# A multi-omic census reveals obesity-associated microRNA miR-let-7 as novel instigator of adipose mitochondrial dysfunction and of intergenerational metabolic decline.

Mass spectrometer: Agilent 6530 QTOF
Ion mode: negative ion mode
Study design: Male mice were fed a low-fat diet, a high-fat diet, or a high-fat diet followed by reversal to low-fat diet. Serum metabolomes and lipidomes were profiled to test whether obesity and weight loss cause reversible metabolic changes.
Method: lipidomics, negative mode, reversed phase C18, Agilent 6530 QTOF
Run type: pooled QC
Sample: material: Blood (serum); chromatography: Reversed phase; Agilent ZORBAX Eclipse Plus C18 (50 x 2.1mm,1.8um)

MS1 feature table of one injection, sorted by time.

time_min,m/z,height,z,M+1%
11.20,363.254,1.6e3,-,-
11.21,241.220,1.5e3,-,-
11.21,138.024,1.2e3,-,-
11.22,469.205,1.7e3,-,-
11.22,181.074,1.3e3,-,-
11.22,859.009,1.2e3,-,-
11.23,239.003,1.3e3,-,-
11.24,219.012,1.6e3,-,-
11.24,212.102,1.3e3,-,-
11.24,421.161,2.5e3,-,-
11.24,227.204,1.9e3,-,-
11.24,297.251,1.1e3,-,-
11.25,282.256,2.3e3,-,-
11.25,449.009,2.1e3,-,-
11.25,130.948,1.3e3,-,-
11.25,528.452,1.1e3,-,-
11.26,403.124,1.5e3,-,-
11.26,553.036,1.2e3,-,-
11.26,581.397,1.2e3,-,-
11.27,288.020,2.6e3,-,-
11.27,297.153,1.4e3,-,-
11.27,551.218,1.4e3,-,-
11.27,769.006,1.2e3,-,-
11.28,352.217,1.7e3,-,-
11.28,269.248,1.6e3,-,-
11.28,401.139,1.3e3,-,-
11.28,284.272,1.3e3,-,-
11.28,195.087,1.2e3,-,-
11.28,306.219,1.1e3,-,-
11.28,717.034,1.1e3,-,-
11.28,366.997,1.1e3,-,-
11.28,373.209,1.1e3,-,-
11.28,311.172,2.9e3,-,-
11.28,447.033,2.5e3,-,-
11.28,376.105,2.5e3,-,-
11.28,134.050,1.8e3,-,-
11.28,365.268,1.3e3,-,-
11.28,157.088,1.1e3,-,-
11.29,531.004,1.9e3,-,-
11.29,375.181,1.6e3,-,-
11.29,855.000,1.2e3,-,-
11.29,292.204,1.2e3,-,-
11.29,241.097,1.2e3,-,-
11.30,113.074,2.0e3,-,-
11.30,101.022,1.7e3,-,-
11.30,441.257,1.3e3,-,-
11.30,171.140,1.1e3,-,-
11.31,553.026,1.2e3,-,-
11.32,423.145,1.5e3,-,-
11.32,378.101,1.1e3,-,-
11.33,179.061,1.9e3,-,-
11.33,203.106,1.4e3,-,-
11.33,212.104,1.1e3,-,-
11.33,865.015,1.1e3,-,-
11.33,997.003,1.1e3,-,-
11.33,627.216,1.1e3,-,-
11.33,202.035,1.3e3,-,-
11.34,225.031,1.9e3,-,-
11.34,948.978,1.3e3,-,-
11.34,489.291,1.3e3,-,-
11.34,976.963,1.2e3,-,-
11.35,365.032,2.9e3,-,-
11.35,983.002,1.6e3,-,-
11.36,239.006,1.4e3,-,-
11.36,663.033,1.4e3,-,-
11.36,382.136,1.3e3,-,-
11.36,151.003,1.1e3,-,-
11.37,155.032,1.9e3,-,-
11.38,581.035,1.8e3,-,-
11.38,777.012,1.6e3,-,-
11.38,381.237,1.1e3,-,-
11.39,363.141,1.2e3,-,-
11.39,611.018,1.2e3,-,-
11.40,471.038,1.5e3,-,-
11.41,225.998,1.4e3,-,-
11.41,146.974,1.4e3,-,-
11.42,441.002,2.0e3,-,-
11.42,522.999,1.6e3,-,-
11.42,239.001,1.5e3,-,-
11.42,635.031,1.5e3,-,-
11.42,299.147,1.5e3,-,-
11.42,463.185,1.1e3,-,-
11.43,240.101,2.0e3,-,-
11.43,225.027,1.8e3,-,-
11.43,303.003,1.4e3,-,-
11.43,128.038,1.3e3,-,-
11.43,219.013,1.3e3,-,-
11.43,274.966,1.2e3,-,-
11.43,814.992,1.1e3,-,-
11.44,159.081,2.6e3,-,-
11.44,217.126,2.3e3,-,-
11.44,390.007,1.8e3,-,-
11.44,101.020,1.6e3,-,-
11.44,827.010,1.2e3,-,-
11.44,895.013,1.2e3,-,-
11.44,538.028,1.1e3,-,-
11.45,203.034,1.8e3,-,-
11.45,337.228,1.8e3,-,-
11.45,531.011,1.5e3,-,-
11.45,169.064,1.2e3,-,-
11.46,155.008,3.1e3,-,-
11.46,695.009,2.1e3,-,-
11.46,465.019,1.4e3,-,-
11.46,339.202,1.3e3,-,-
11.47,421.163,2.1e3,-,-
11.47,423.134,1.9e3,-,-
11.47,381.233,1.3e3,-,-
11.47,704.010,1.2e3,-,-
11.47,769.000,1.1e3,-,-
11.48,520.972,1.9e3,-,-
11.48,415.308,1.2e3,-,-
11.48,547.019,1.1e3,-,-
11.48,102.938,1.3e3,-,-
11.48,382.141,1.2e3,-,-
11.48,192.963,1.1e3,-,-
11.49,301.013,1.6e3,-,-
11.49,422.997,1.3e3,-,-
11.49,745.010,1.1e3,-,-
11.50,253.036,2.1e3,-,-
11.50,772.995,1.8e3,-,-
11.50,464.141,1.4e3,-,-
11.50,373.203,1.2e3,-,-
11.50,732.994,1.2e3,-,-
11.50,441.258,1.1e3,-,-
11.51,358.999,2.1e3,-,-
11.51,389.293,1.8e3,-,-
11.51,297.087,1.6e3,-,-
11.51,813.015,1.5e3,-,-
11.51,239.002,1.5e3,-,-
11.51,174.008,1.3e3,-,-
11.51,269.249,1.3e3,-,-
11.51,146.976,1.2e3,-,-
11.51,396.990,1.1e3,-,-
11.52,113.074,2.3e3,-,-
11.52,339.205,1.3e3,-,-
11.53,288.017,2.6e3,-,-
11.53,859.008,1.2e3,-,-
11.53,1006.972,1.1e3,-,-
11.53,560.994,1.4e3,-,-
11.53,636.017,1.2e3,-,-
11.53,990.981,1.1e3,-,-
11.54,101.001,2.2e3,-,-
11.54,383.016,1.2e3,-,-
11.55,233.033,1.1e3,-,-
11.56,469.205,1.9e3,-,-
11.56,337.233,1.6e3,-,-
11.56,636.014,1.2e3,-,-
11.56,1080.978,1.1e3,-,-
11.57,142.119,1.3e3,-,-
11.57,769.008,1.2e3,-,-
11.57,130.948,1.1e3,-,-
11.57,241.219,1.5e3,-,-
11.58,282.979,1.8e3,-,-
11.58,629.021,1.3e3,-,-
11.58,538.028,1.2e3,-,-
11.59,277.186,2.8e3,-,-
11.59,487.307,1.6e3,-,-
11.60,219.008,1.5e3,-,-
11.60,529.015,1.5e3,-,-
11.60,146.973,1.3e3,-,-
11.60,160.059,1.1e3,-,-
11.61,212.103,1.2e3,-,-
11.62,181.074,1.3e3,-,-
11.62,775.003,1.2e3,-,-
11.62,171.138,1.1e3,-,-
11.63,182.993,1.4e3,-,-
11.63,930.991,1.2e3,-,-
11.63,99.010,1.1e3,-,-
11.64,221.004,1.6e3,-,-
11.65,253.036,2.0e3,-,-
11.65,240.984,1.5e3,-,-
11.65,308.004,1.5e3,-,-
11.65,554.013,1.4e3,-,-
11.65,375.184,1.3e3,-,-
11.65,241.097,1.1e3,-,-
11.66,663.033,1.3e3,-,-
11.66,367.018,1.1e3,-,-
11.66,1031.002,1.1e3,-,-
11.67,299.148,1.6e3,-,-
11.67,469.275,1.1e3,-,-
11.67,288.018,2.6e3,-,-
11.68,101.002,2.4e3,-,-
11.68,219.011,1.3e3,-,-
11.68,865.018,1.1e3,-,-
11.69,612.316,1.2e3,-,-
11.69,383.012,1.1e3,-,-
11.70,482.153,1.5e3,-,-
11.70,221.002,1.5e3,-,-
11.70,693.006,1.3e3,-,-
11.70,181.074,1.2e3,-,-
11.72,376.104,1.8e3,-,-
11.72,383.016,1.2e3,-,-
11.73,792.028,1.8e3,-,-
11.74,499.039,2.2e3,-,-
11.74,225.025,1.9e3,-,-
11.74,859.011,1.3e3,-,-
11.75,587.005,2.5e3,-,-
11.75,531.008,1.8e3,-,-
11.75,717.032,1.4e3,-,-
11.75,102.939,1.1e3,-,-
